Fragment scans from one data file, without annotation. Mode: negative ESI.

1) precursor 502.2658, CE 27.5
MZ,RelativeIntensity
61.987,100.0

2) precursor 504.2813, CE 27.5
MZ,RelativeIntensity
61.987,100.0
307.265,16.0
78.958,8.0
279.232,5.4
255.233,5.0
59.013,3.4
152.995,3.2

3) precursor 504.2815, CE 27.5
MZ,RelativeIntensity
61.987,100.0
100.039,3.3
70.006,3.2

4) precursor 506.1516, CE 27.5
MZ,RelativeIntensity
138.019,100.0
108.020,9.5
139.022,4.2

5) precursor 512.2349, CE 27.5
MZ,RelativeIntensity
61.987,100.0

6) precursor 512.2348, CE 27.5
MZ,RelativeIntensity
61.987,100.0

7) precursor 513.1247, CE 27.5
MZ,RelativeIntensity
163.039,100.0
119.049,98.8
169.013,78.8
111.008,22.2
143.034,21.2
97.028,17.1
65.002,8.9
72.992,8.6
73.028,6.5
83.013,6.2
120.053,5.6
164.043,5.2
67.018,4.1

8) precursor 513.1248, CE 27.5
MZ,RelativeIntensity
163.039,100.0
119.049,95.6
169.014,15.3
325.093,10.0
111.008,6.8
120.052,4.9
164.043,4.7
143.034,4.1
97.028,3.8

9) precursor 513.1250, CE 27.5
MZ,RelativeIntensity
163.039,100.0
119.049,83.5
169.013,15.4
325.093,9.2
111.008,6.7
164.043,4.9
143.034,3.8
97.028,3.5
120.052,3.4

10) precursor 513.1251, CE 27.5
MZ,RelativeIntensity
169.013,100.0
97.028,46.2
119.049,45.1
163.039,42.6
65.002,24.3
333.061,9.7
59.013,7.3
71.012,5.9
96.959,5.7
89.023,4.5
136.987,4.5
145.029,4.0
170.017,3.9

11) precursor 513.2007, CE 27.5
MZ,RelativeIntensity
513.201,100.0
80.964,60.1
225.007,18.5
94.980,14.7
164.985,10.9
71.013,9.5
79.956,8.5
152.986,6.4
78.985,6.3
61.987,6.2
59.012,5.5
148.991,5.2
122.975,4.7
134.975,4.4
101.023,3.7
85.028,3.6
125.023,3.5
182.996,2.6
206.996,2.6
87.008,2.3
106.980,2.3
237.092,2.0
89.023,1.9

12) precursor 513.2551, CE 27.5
MZ,RelativeIntensity
453.235,100.0
59.013,70.1
61.987,51.2
101.023,34.8
71.013,34.1
89.023,19.1
113.023,16.9
237.091,16.9
85.028,15.0
281.082,14.4
73.028,11.1
454.237,10.3
119.034,8.7
83.013,8.5
57.033,8.0
99.007,7.9
291.180,7.3
125.024,5.9
282.084,5.7
219.082,5.6
501.394,4.8
161.045,4.6
87.007,4.4
327.845,4.3
383.934,4.3
491.342,4.3
76.924,4.1
94.862,4.1
82.900,4.0
75.008,3.9

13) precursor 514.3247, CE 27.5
MZ,RelativeIntensity
61.987,100.0

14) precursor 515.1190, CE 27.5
MZ,RelativeIntensity
327.087,100.0
119.049,40.3
283.098,24.3
163.039,18.8
111.008,12.8
237.092,12.7
169.013,12.6
328.091,11.7
239.107,8.9
93.033,5.9
145.065,3.9
143.034,3.4
205.035,3.3

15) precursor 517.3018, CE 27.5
MZ,RelativeIntensity
59.013,100.0
517.302,90.2
71.013,79.8
355.249,53.1
89.023,52.4
101.023,51.3
113.023,31.8
85.028,22.7
119.034,22.6
61.987,13.5
161.044,11.6
73.028,11.5
179.055,8.9
83.012,8.1
57.033,7.8
99.007,6.6
72.992,6.0
119.049,6.0
95.012,5.8
87.008,5.7
143.034,4.9
356.252,4.9
97.065,4.7
125.023,4.6
55.018,4.2
251.201,3.9
99.044,3.4
209.059,3.4
263.202,3.3
337.237,3.1

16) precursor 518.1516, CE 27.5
MZ,RelativeIntensity
106.065,100.0
356.099,76.7
150.055,75.8
194.045,28.3
164.071,19.1
192.066,13.5
236.056,8.0
357.101,7.9
296.078,6.4
108.081,4.7
107.069,4.0
151.058,3.7

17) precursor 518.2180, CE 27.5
MZ,RelativeIntensity
306.077,100.0
143.045,51.6
128.034,38.0
272.089,25.5
74.023,15.1
254.078,14.3
160.006,14.2
59.012,12.8
99.055,12.4
58.028,9.8
288.066,9.1
179.045,9.0
210.088,9.0
71.012,8.2
111.008,7.5
307.080,6.3
177.033,6.2
61.987,6.1
173.008,5.5
86.024,4.7
167.045,4.6
89.023,4.4
101.023,4.3
135.055,4.2
85.028,3.9
141.066,3.7
130.086,3.5
87.055,3.4
146.045,3.4
153.066,3.2

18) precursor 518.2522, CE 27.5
MZ,RelativeIntensity
152.995,100.0
78.958,44.5
431.220,19.1
96.968,6.0
171.005,3.4

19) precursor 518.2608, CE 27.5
MZ,RelativeIntensity
61.987,100.0

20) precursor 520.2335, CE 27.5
MZ,RelativeIntensity
520.233,100.0
143.045,88.0
272.089,71.8
128.034,68.8
254.078,50.0
74.023,29.2
179.045,25.7
99.055,24.8
210.088,20.2
247.137,14.9
58.028,14.6
502.223,14.3
86.023,11.1
391.190,10.9
135.055,10.0
146.045,8.6
153.066,8.6
102.055,6.5
213.149,6.5
167.081,5.8
109.040,5.3
97.039,4.9
81.045,4.6
145.061,4.6
70.901,4.3
127.050,4.3
87.055,4.0
192.078,4.0
197.057,4.0
101.071,3.9
166.098,3.9
125.034,3.7
181.061,3.6
272.059,3.5
255.082,3.3
273.092,3.3

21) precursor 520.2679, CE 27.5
MZ,RelativeIntensity
152.995,100.0
78.958,67.2
433.236,38.7
434.238,6.0
96.968,5.4
520.268,3.9

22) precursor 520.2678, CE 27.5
MZ,RelativeIntensity
152.995,100.0
78.958,44.2
433.236,21.9
96.968,5.6
171.006,3.9
520.267,3.8

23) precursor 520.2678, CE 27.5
MZ,RelativeIntensity
152.995,100.0
78.958,43.2
433.236,21.5
96.968,5.9
171.005,4.1
520.268,3.6

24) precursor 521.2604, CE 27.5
MZ,RelativeIntensity
59.013,100.0
101.023,66.8
163.060,55.0
71.013,46.6
73.028,36.2
89.023,32.3
205.071,23.5
461.239,22.1
85.028,18.8
103.039,14.1
113.023,13.8
119.034,13.6
143.034,13.5
61.987,10.7
83.013,9.6
72.992,9.2
477.234,8.3
131.034,7.9
359.282,7.1
87.008,6.9
161.044,6.5
145.049,5.2
315.181,4.6
462.241,4.5
193.159,4.3
115.039,4.2
179.055,4.0
58.005,3.9
87.044,3.4

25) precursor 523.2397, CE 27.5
MZ,RelativeIntensity
71.013,100.0
59.013,71.6
101.023,65.3
61.987,52.5
89.023,43.2
361.296,40.5
463.218,38.8
85.028,38.5
113.023,32.9
73.028,20.9
161.045,20.9
149.045,16.9
99.007,14.4
83.013,13.5
57.033,10.3
131.034,8.8
125.023,8.5
183.138,8.5
87.007,8.3
95.012,8.1
99.044,7.9
119.034,6.5
70.921,5.4
72.992,5.4
55.017,5.0
70.918,4.5
111.008,4.5
159.029,4.1
301.164,4.1
75.007,4.0
327.069,4.0
331.176,4.0
452.790,4.0
436.217,3.8
221.067,3.6

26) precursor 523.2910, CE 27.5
MZ,RelativeIntensity
174.016,100.0
156.005,49.1
423.275,32.1
113.995,30.7
463.270,23.1
99.008,10.6
72.992,8.6
327.219,6.7
211.133,6.0
424.277,5.6
227.201,4.7
464.273,4.7
175.021,4.3
111.008,4.1
171.102,4.0
405.265,3.6
361.274,3.3
213.149,3.1

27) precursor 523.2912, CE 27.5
MZ,RelativeIntensity
174.016,100.0
156.005,16.3
113.995,13.0
423.275,11.9
227.201,10.2
463.272,9.1
99.007,5.7
175.021,4.2
59.013,4.0
152.995,4.0
78.958,3.3

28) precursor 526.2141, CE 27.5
MZ,RelativeIntensity
61.987,100.0
463.218,37.6
183.138,26.0
59.013,15.3
71.013,11.1
347.187,9.7
101.023,9.2
89.023,6.4
111.008,6.4
464.225,5.8
85.028,5.2
72.992,5.1
119.049,4.4
87.008,4.1
113.023,4.1
184.142,4.0
57.033,3.8
161.045,3.8
73.028,3.6
99.044,3.5
164.071,3.4
143.034,3.1

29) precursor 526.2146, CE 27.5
MZ,RelativeIntensity
61.987,100.0

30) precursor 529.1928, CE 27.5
MZ,RelativeIntensity
179.107,100.0
223.097,94.6
57.033,70.8
59.013,53.4
99.044,43.5
101.023,30.6
125.023,28.1
61.987,26.8
135.117,20.1
71.013,18.7
113.023,15.2
161.045,14.8
73.028,14.1
305.089,14.0
265.109,11.6
221.118,10.3
161.096,10.1
385.149,9.5
85.028,9.1
529.191,8.1
89.023,8.0
341.103,8.0
143.034,7.2
177.128,6.5
224.099,6.3
180.110,6.2
78.958,5.6
203.055,5.5
83.012,5.1
205.086,5.0
323.098,4.9
203.107,4.8
159.117,4.0
123.044,3.7
119.049,3.6
159.080,3.4

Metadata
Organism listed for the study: Polygonatum cyrtonema
MS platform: Q Exactive
Study: Reference metabolome of Polygonatum cyrtonema, several tissues, redundant spectra removed
